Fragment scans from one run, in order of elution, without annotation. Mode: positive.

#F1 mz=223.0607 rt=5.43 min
strong (>30%): 209.010 191.001 207.029
medium (5-30%): 210.009 149.010 151.024 137.005

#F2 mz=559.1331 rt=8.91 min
strong (>30%): 559.130
medium (5-30%): 357.065 225.060 356.068
weak (<5%): 287.002 224.059 301.055 223.061 355.072 285.007 299.059

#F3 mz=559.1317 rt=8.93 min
strong (>30%): 559.130
medium (5-30%): 223.062 357.066 224.064 285.008 227.034 299.057 225.052
weak (<5%): 301.057 226.044 287.007 300.061 355.067 358.059

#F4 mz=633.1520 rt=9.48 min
strong (>30%): 633.148
medium (5-30%): 357.065 355.069 301.059 223.059 356.068 224.062
weak (<5%): 358.068 361.024 299.061 225.062 281.053 431.085 285.010 287.001 286.006 359.028 360.025

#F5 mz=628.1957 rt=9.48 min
strong (>30%): 355.068 223.061 299.061 285.008
medium (5-30%): 356.071 371.102 359.026 225.042 357.066 281.048 429.089 300.064 286.011 266.998 301.057 341.018 360.026 297.082

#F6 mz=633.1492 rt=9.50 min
strong (>30%): 633.150
medium (5-30%): 357.067 223.062 299.061 301.057 355.067 225.055 356.069 361.025
weak (<5%): 287.005 300.062 227.039 224.062 285.004 286.009 302.058 373.104 281.053

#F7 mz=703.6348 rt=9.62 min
strong (>30%): 703.632 184.071 603.536 604.539
medium (5-30%): 384.326 401.355 605.546 665.595 385.327 265.250 339.286 666.598 135.115 155.011 95.087
weak (<5%): 402.352 355.303 165.159

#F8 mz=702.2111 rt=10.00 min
strong (>30%): 355.068 299.061 223.062 359.027 356.068 603.535
medium (5-30%): 285.006 184.071 429.091 297.081 300.061 360.025 604.536 225.042 371.103 357.068 341.019 149.043

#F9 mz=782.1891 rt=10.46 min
strong (>30%): 184.071 782.189
medium (5-30%): 357.065 299.058 356.067 355.068

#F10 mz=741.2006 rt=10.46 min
strong (>30%): 299.060 359.028 281.048 149.043 415.036 239.092 225.040
medium (5-30%): 167.053 355.072 300.062 341.016 344.974 360.027 285.009 147.062 301.061 603.535 356.063

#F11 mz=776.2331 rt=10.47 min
strong (>30%): 355.066 184.072 299.060 371.097
medium (5-30%): 223.063 359.028 429.087 297.079 281.049 356.066 225.041 357.066 285.005 372.099 341.016 167.055 286.007 361.023

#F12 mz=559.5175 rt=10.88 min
strong (>30%): 559.517
weak (<5%): 559.411 559.366

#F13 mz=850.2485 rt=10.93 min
strong (>30%): 355.067 371.099 356.070 359.027
medium (5-30%): 299.061 223.061 357.066 429.088 281.051 372.099 285.010 167.054 430.083 360.025 225.039 297.082 301.049 445.124

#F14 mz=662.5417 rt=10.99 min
strong (>30%): 662.542
medium (5-30%): 495.267 383.313 467.413 439.371 405.301 551.323 433.324 607.389 489.394 440.382 496.270 552.333

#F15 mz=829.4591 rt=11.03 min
strong (>30%): 661.540 662.540
medium (5-30%): 663.548

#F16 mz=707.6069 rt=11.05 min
strong (>30%): 707.606
weak (<5%): 705.573 663.453 705.517

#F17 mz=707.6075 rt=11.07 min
strong (>30%): 707.606
medium (5-30%): 705.594 607.384
weak (<5%): 663.461 551.332

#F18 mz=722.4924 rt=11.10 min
strong (>30%): 685.436 495.265 607.391 551.328 663.455 686.440
medium (5-30%): 608.396 664.461 661.533 496.271 552.330 439.202 553.335 609.398 662.540 665.464 625.515
weak (<5%): 497.279

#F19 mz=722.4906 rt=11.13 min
strong (>30%): 685.434 551.327 607.390 495.265 663.453
medium (5-30%): 552.334 686.438 608.392 664.458 496.274 661.533 439.201 662.535
weak (<5%): 184.069 665.465 603.535 553.334 625.517

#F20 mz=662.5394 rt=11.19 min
strong (>30%): 662.543 495.267
medium (5-30%): 383.315 523.475 607.392 551.326 405.291 411.345 545.459 433.324 496.272 311.290 384.324 439.204 524.472 608.388 355.280 546.451

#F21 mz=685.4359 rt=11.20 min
strong (>30%): 685.436
medium (5-30%): 383.311

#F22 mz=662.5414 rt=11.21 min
strong (>30%): 662.541
medium (5-30%): 383.314 523.468 405.296 495.263 411.343 545.453 551.328 433.330 384.318 607.390 412.351 552.336 99.077 524.476 406.299 439.200 211.205

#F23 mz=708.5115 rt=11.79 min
strong (>30%): 607.390 551.328 663.451 495.264 608.395 664.455 552.331
medium (5-30%): 496.271 665.468 439.204 609.401 553.336

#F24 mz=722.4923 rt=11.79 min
strong (>30%): 685.435
medium (5-30%): 686.440 607.389 551.328 495.264 663.452
weak (<5%): 496.272 608.397

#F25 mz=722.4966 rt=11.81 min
strong (>30%): 685.435
medium (5-30%): 686.439 607.394 551.329 495.267 663.453
weak (<5%): 608.401

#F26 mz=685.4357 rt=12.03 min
strong (>30%): 685.435

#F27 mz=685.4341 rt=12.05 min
strong (>30%): 685.436
weak (<5%): 383.306

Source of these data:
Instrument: maXis
Run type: blank
Method: C18 UHPLC, positive mode, maXis Impact
Study: GFOP - Food - plate25 complex mixed
